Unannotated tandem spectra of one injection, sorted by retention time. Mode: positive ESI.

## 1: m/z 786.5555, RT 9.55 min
strong (>30%): 786.556
weak (<5%): 783.609 679.469 563.385 505.344 447.298 389.256 175.135 117.093

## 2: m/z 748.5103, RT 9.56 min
strong (>30%): 726.515 726.180 725.847 725.511
medium (5-30%): 745.859 745.523 745.193 744.855 727.191 726.848 678.616
weak (<5%): 746.540 744.515 226.956

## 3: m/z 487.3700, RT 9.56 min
strong (>30%): 487.368
medium (5-30%): 485.347
weak (<5%): 485.309 240.922 226.953 216.927 158.966 90.979

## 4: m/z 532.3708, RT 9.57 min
strong (>30%): 532.371
medium (5-30%): 530.394 529.376
weak (<5%): 530.333 477.365 158.964

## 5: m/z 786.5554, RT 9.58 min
strong (>30%): 786.555
weak (<5%): 621.432 563.390 505.346 447.302 389.258 117.093

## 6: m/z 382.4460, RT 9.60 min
strong (>30%): 382.448
weak (<5%): 381.235

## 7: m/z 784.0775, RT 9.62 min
strong (>30%): 737.514 679.471 621.431 563.387 505.343 448.307 447.301 389.256 331.216 215.148 186.127 175.135 157.125 117.093

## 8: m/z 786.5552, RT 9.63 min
strong (>30%): 786.555
weak (<5%): 447.301

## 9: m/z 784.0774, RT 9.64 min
strong (>30%): 737.515 726.182 725.846 679.472 621.429 563.387 505.343 447.302 389.258 233.179 186.127 175.136 157.106 117.093

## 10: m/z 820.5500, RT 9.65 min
strong (>30%): 787.558 787.057 786.555
medium (5-30%): 788.062 786.044 785.546
weak (<5%): 788.561

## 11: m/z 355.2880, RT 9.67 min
strong (>30%): 355.289
medium (5-30%): 90.978
weak (<5%): 226.955 158.967

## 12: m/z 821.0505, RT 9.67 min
strong (>30%): 787.559 787.057 786.554
medium (5-30%): 788.060 786.049 785.548
weak (<5%): 817.578 788.563

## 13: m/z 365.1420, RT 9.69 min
strong (>30%): 365.142 158.966 90.979
medium (5-30%): 243.099 226.954
weak (<5%): 300.892 105.033

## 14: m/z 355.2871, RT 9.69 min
strong (>30%): 355.287
medium (5-30%): 90.979
weak (<5%): 158.969

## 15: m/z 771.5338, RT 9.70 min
strong (>30%): 771.531
medium (5-30%): 769.943 769.452 726.184 725.844 725.511 447.301 226.954
weak (<5%): 769.536 769.199 726.523 505.344 389.255 175.136

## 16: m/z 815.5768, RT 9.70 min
strong (>30%): 815.577 786.553
medium (5-30%): 787.559 787.056 786.046 785.546
weak (<5%): 813.965 813.576 813.475 788.060 786.988 786.663 678.615 226.956

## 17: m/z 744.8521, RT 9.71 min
strong (>30%): 744.858 726.513 726.180 725.846 725.511
medium (5-30%): 743.016 742.605 741.597 726.845 678.610
weak (<5%): 742.504 725.378 226.957 117.091

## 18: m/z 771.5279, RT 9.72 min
strong (>30%): 771.531
medium (5-30%): 769.948 769.538 769.442 726.181 725.849 725.510 226.955
weak (<5%): 769.203 768.872 745.193 726.517 389.258 117.092

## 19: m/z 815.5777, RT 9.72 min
strong (>30%): 815.576
medium (5-30%): 787.056 786.555
weak (<5%): 813.969 813.578 813.465 787.560 786.048 785.547 634.596 621.430 175.135 157.108 117.093

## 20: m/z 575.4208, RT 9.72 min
strong (>30%): 575.422
medium (5-30%): 573.413 317.178
weak (<5%): 573.906 573.857 552.053 551.715 551.338 337.113 319.193 318.181 226.956 90.978 80.951

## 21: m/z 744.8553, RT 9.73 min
strong (>30%): 744.859 726.516 726.180 725.845 725.512
medium (5-30%): 742.598 742.509 741.598 726.850 678.617
weak (<5%): 743.022 741.539 725.716 226.957

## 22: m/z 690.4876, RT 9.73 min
strong (>30%): 690.485
medium (5-30%): 688.561 687.549 687.501 687.456 687.155 226.955 216.925
weak (<5%): 688.485 619.459

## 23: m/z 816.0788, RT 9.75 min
strong (>30%): 816.078
medium (5-30%): 814.569
weak (<5%): 813.470 787.055 786.553 679.472 634.579 563.388 505.341 447.301 389.259

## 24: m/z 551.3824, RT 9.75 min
strong (>30%): 551.381
weak (<5%): 549.409 549.346 548.409 447.303 298.880 265.144 240.920 216.925

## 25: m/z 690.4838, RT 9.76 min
strong (>30%): 690.487
medium (5-30%): 687.547 226.955
weak (<5%): 688.527 688.479 687.969 687.490 619.453 352.905 216.925 158.968

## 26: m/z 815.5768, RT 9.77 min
strong (>30%): 815.577
weak (<5%): 621.427 563.383 505.345 447.299 389.256

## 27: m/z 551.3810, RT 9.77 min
strong (>30%): 551.381
weak (<5%): 549.416 549.374 548.397 548.356 505.342 447.297 438.294 265.147 218.925

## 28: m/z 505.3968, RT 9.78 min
strong (>30%): 505.397
medium (5-30%): 503.356 252.880 184.893
weak (<5%): 502.384 185.890

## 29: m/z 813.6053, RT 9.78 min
strong (>30%): 813.607 795.556 737.518 679.470 621.428 563.382 505.342 447.300 389.259 233.178 186.126 175.135 157.124 117.093

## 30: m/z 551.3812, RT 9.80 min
strong (>30%): 551.381
weak (<5%): 549.428 549.361 548.390 447.299 438.291 415.325 389.258 90.980

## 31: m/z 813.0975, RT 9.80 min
strong (>30%): 795.557 737.516 679.470 621.430 563.386 505.343 447.299 389.257 186.128 175.136 117.092
medium (5-30%): 564.389 233.178 157.104

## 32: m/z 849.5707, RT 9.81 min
strong (>30%): 816.581 816.080 815.577
medium (5-30%): 817.083 815.073 814.563
weak (<5%): 817.582

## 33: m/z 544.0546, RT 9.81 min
strong (>30%): 261.150
medium (5-30%): 541.358 505.344 467.318 447.297 438.297 409.273 389.261 380.256 371.248 342.220 313.201 262.155 117.092

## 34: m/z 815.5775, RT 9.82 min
strong (>30%): 815.577
weak (<5%): 563.387 505.344 447.302 117.093

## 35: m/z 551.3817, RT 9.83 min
strong (>30%): 551.381
weak (<5%): 505.340 447.302

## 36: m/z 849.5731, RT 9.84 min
strong (>30%): 816.580 816.079 815.577
medium (5-30%): 817.081 815.072 814.567
weak (<5%): 817.582

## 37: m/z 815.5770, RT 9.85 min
strong (>30%): 815.577
weak (<5%): 679.472 621.430 563.386 505.342 447.302

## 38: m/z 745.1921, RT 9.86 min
strong (>30%): 745.195 725.847 725.514
medium (5-30%): 741.598 726.519 726.182
weak (<5%): 743.591 743.524 743.005 742.602 726.853 678.610 467.318 438.302

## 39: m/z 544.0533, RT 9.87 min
strong (>30%): 261.151
medium (5-30%): 541.699 541.354 467.320 447.297 438.293 409.276 389.257 380.253 351.738 351.231 313.206 262.154 117.091

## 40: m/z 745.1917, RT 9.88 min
strong (>30%): 745.194 725.847 725.511
medium (5-30%): 726.516 726.183
weak (<5%): 743.596 742.597 742.510 741.598 726.854 678.614 438.298 380.257 226.952

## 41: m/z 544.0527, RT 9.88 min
strong (>30%): 261.151
medium (5-30%): 541.355 525.367 505.352 447.299 409.274 389.259 380.256 337.110 262.155
weak (<5%): 541.858 496.342 467.318 409.772

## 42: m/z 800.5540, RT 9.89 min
strong (>30%): 800.553
medium (5-30%): 505.343 447.301 389.257 117.094
weak (<5%): 795.556 737.514 679.472 621.429 563.389 233.180 175.134 157.106 115.076

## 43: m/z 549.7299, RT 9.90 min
strong (>30%): 547.441 546.426 337.110 262.157 261.151 240.921 158.966
medium (5-30%): 546.373 505.338 483.298 447.307 389.252 216.931

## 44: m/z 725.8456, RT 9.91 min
strong (>30%): 725.846
weak (<5%): 621.431 563.386 525.360 496.843 496.335 467.318 447.293 438.803 438.299 409.276 389.257 380.253 175.135

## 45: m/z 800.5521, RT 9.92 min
strong (>30%): 800.552
weak (<5%): 798.561 778.549 777.543 737.512 679.471 621.429 563.384 505.342 447.301 389.257 226.955 175.135 117.093

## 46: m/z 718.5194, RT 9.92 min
strong (>30%): 715.482 554.382 525.362 496.338 467.320 466.870 447.299 438.797 438.297 409.275 389.258 380.252 226.955 117.093

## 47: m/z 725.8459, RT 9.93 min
strong (>30%): 725.845
weak (<5%): 679.473 621.427 563.387 525.363 505.342 496.339 467.316 447.301 438.298 409.775 409.273 389.256 380.253

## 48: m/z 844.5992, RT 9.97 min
strong (>30%): 844.598
weak (<5%): 816.073 815.581 621.427 563.387 505.338 447.304 389.257 175.137

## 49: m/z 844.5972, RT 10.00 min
strong (>30%): 844.598
weak (<5%): 737.513 679.470 621.427 563.387 505.345 447.303 389.256

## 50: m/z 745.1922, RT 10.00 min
strong (>30%): 745.194
medium (5-30%): 725.846 725.508 262.257
weak (<5%): 726.513 726.182 562.526 545.522 544.519 467.317 438.296 380.251 280.269 263.261

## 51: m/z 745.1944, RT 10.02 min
strong (>30%): 745.193
medium (5-30%): 725.510 262.258
weak (<5%): 726.513 726.180 725.845 562.527 545.525 544.517 467.316 438.297 280.267 263.260 250.258

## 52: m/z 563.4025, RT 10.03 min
strong (>30%): 561.419 447.301 409.275 389.259 380.251 226.955 158.966
medium (5-30%): 505.342 496.340 438.296 429.340 371.249 175.135 117.093

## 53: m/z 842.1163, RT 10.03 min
strong (>30%): 839.584 795.556 737.515 679.471 621.429 563.386 505.344 447.301 389.257 233.180 226.956 186.128 175.136 117.093

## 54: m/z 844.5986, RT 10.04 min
strong (>30%): 844.598
weak (<5%): 621.427 563.385 505.342 447.299

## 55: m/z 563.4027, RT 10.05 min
strong (>30%): 447.301 409.275 389.259 226.956 158.967
medium (5-30%): 561.421 496.335 467.317 438.799 438.292 429.335 380.253 175.135 157.107

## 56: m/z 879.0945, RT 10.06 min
strong (>30%): 845.602 845.100 844.597
medium (5-30%): 846.103 844.096 843.591
weak (<5%): 846.600

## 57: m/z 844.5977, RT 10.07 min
strong (>30%): 844.598
weak (<5%): 679.472 621.429 563.388 505.341

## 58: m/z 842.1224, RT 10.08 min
strong (>30%): 795.561 737.518 679.469 622.431 621.429 563.386 505.342 447.302 389.256 226.955 186.127 175.136 157.107 117.093

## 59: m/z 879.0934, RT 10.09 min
strong (>30%): 845.602 845.099 844.597
medium (5-30%): 846.601 846.102 844.093 843.592

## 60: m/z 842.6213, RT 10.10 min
strong (>30%): 795.559 737.515 679.475 621.428 563.387 505.343 447.301 389.257 331.215 226.954 186.126 175.136 157.106 117.094

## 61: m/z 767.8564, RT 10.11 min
strong (>30%): 745.861 745.528 745.194 744.858
medium (5-30%): 765.579 764.565 746.532 746.198 226.955
weak (<5%): 765.040 744.767 744.526 744.192 725.849

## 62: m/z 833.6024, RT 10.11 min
strong (>30%): 830.577 830.076 829.572
medium (5-30%): 831.581 831.076 679.472 621.430 563.384 505.342 447.301 389.259 226.956 186.127 117.093

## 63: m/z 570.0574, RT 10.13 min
strong (>30%): 570.056 226.955 158.967
medium (5-30%): 567.404 566.903 563.383 447.301 389.255 227.956 90.978
weak (<5%): 505.348 362.926 322.873 117.093

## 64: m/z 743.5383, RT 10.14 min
strong (>30%): 737.511 725.844 725.508 679.470 554.382 525.359 505.344 496.343 467.316 447.299 438.804 438.297 409.273 389.254

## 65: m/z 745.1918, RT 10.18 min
strong (>30%): 745.193
weak (<5%): 737.515 679.471 554.378 525.358 496.840 496.337 467.820 467.315 447.301 438.296 409.274 389.259 380.255

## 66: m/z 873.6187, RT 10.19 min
strong (>30%): 873.618
weak (<5%): 845.100 844.594 737.514 679.465 621.427 563.387 505.345 447.297 226.954 186.128

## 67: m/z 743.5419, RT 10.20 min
strong (>30%): 737.514 679.476 525.862 525.355 505.340 496.338 467.819 467.315 447.303 438.796 438.294 409.272 380.253 117.095

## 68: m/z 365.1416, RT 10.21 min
strong (>30%): 365.141 158.966 90.979
medium (5-30%): 243.102 226.957

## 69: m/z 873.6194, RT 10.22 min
strong (>30%): 873.619
weak (<5%): 679.470 621.427 563.386 505.342 447.301

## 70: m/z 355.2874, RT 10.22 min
strong (>30%): 355.287
medium (5-30%): 90.979 80.950
weak (<5%): 353.274 158.965

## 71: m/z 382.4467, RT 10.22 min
strong (>30%): 382.448
weak (<5%): 107.968

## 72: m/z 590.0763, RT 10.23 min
strong (>30%): 590.076
weak (<5%): 447.300

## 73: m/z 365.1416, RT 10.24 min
strong (>30%): 365.142 158.965 90.979
medium (5-30%): 243.102 226.957 184.894 105.035

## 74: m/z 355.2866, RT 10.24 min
strong (>30%): 355.287
medium (5-30%): 353.273 158.967 90.978 80.950
weak (<5%): 226.956 148.940 82.944

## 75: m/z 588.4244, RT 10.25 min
strong (>30%): 563.386 505.341 467.315 447.300 438.295 409.275 390.264 389.256 380.256 331.212 117.092

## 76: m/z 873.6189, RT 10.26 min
strong (>30%): 873.619
weak (<5%): 679.471 621.430 563.384 505.343 447.299

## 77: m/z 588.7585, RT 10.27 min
strong (>30%): 563.385 505.343 447.299 409.274 389.257 380.753 380.252 331.215 186.127
medium (5-30%): 438.295

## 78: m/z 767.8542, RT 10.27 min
strong (>30%): 745.863 745.527 745.194 744.857
medium (5-30%): 764.203 746.531 746.195 226.955
weak (<5%): 764.875 764.543 745.086

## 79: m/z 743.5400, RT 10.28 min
strong (>30%): 737.515 679.469 583.405 525.357 505.338 496.336 467.820 467.317 447.298 438.794 438.297 409.778 409.271 380.254

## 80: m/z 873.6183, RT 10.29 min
strong (>30%): 873.619
weak (<5%): 737.514 679.472 621.427 563.383 505.343

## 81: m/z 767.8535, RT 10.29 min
strong (>30%): 745.861 745.527 745.193 744.859
medium (5-30%): 764.541 746.530 746.195 226.955
weak (<5%): 764.877 764.200 746.868

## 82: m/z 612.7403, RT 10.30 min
strong (>30%): 590.745 590.409 590.076
medium (5-30%): 610.089 609.759 609.425 591.410 591.080
weak (<5%): 610.429 590.334 589.735 589.401 317.177 226.954

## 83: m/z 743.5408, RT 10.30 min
strong (>30%): 737.513 679.470 612.423 563.383 554.382 525.358 505.343 496.841 496.337 467.315 447.300 438.296 409.275 389.258

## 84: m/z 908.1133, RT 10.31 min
strong (>30%): 874.622 874.120 873.617
medium (5-30%): 875.624 875.123
weak (<5%): 873.109 872.608 226.956

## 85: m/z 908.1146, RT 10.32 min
strong (>30%): 874.622 874.119 873.619
medium (5-30%): 875.623 875.125
weak (<5%): 873.116 872.602 226.955

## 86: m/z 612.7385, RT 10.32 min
strong (>30%): 610.093 609.758 609.423 590.744 590.409 590.076
medium (5-30%): 610.425 591.413 591.080 589.408
weak (<5%): 610.760 589.723 317.177 216.928

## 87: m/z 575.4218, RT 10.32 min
strong (>30%): 575.424
medium (5-30%): 573.458 573.413 573.360 261.149
weak (<5%): 573.914 573.182 337.116 262.154 243.945 158.966 117.093 108.088 90.977

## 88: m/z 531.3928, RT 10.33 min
strong (>30%): 531.393
medium (5-30%): 158.966 90.978
weak (<5%): 529.377 529.324 226.953 129.992

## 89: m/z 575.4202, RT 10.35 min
strong (>30%): 575.421
medium (5-30%): 573.458 573.355 262.151 261.150
weak (<5%): 573.851 573.181 443.346 337.111 261.110 226.956 175.137 117.090 90.977

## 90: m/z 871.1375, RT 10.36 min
strong (>30%): 795.564 737.513 680.483 679.471 621.431 563.385 505.338 447.298 389.257 226.954 186.126 175.135 157.106 117.093

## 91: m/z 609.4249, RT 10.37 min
strong (>30%): 609.423
weak (<5%): 607.418 591.082 590.746 590.411 590.075 447.299 265.968 158.966

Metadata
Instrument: impact
Run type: blank
Method: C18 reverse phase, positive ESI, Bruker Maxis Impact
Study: SEED Grants - - Fecal
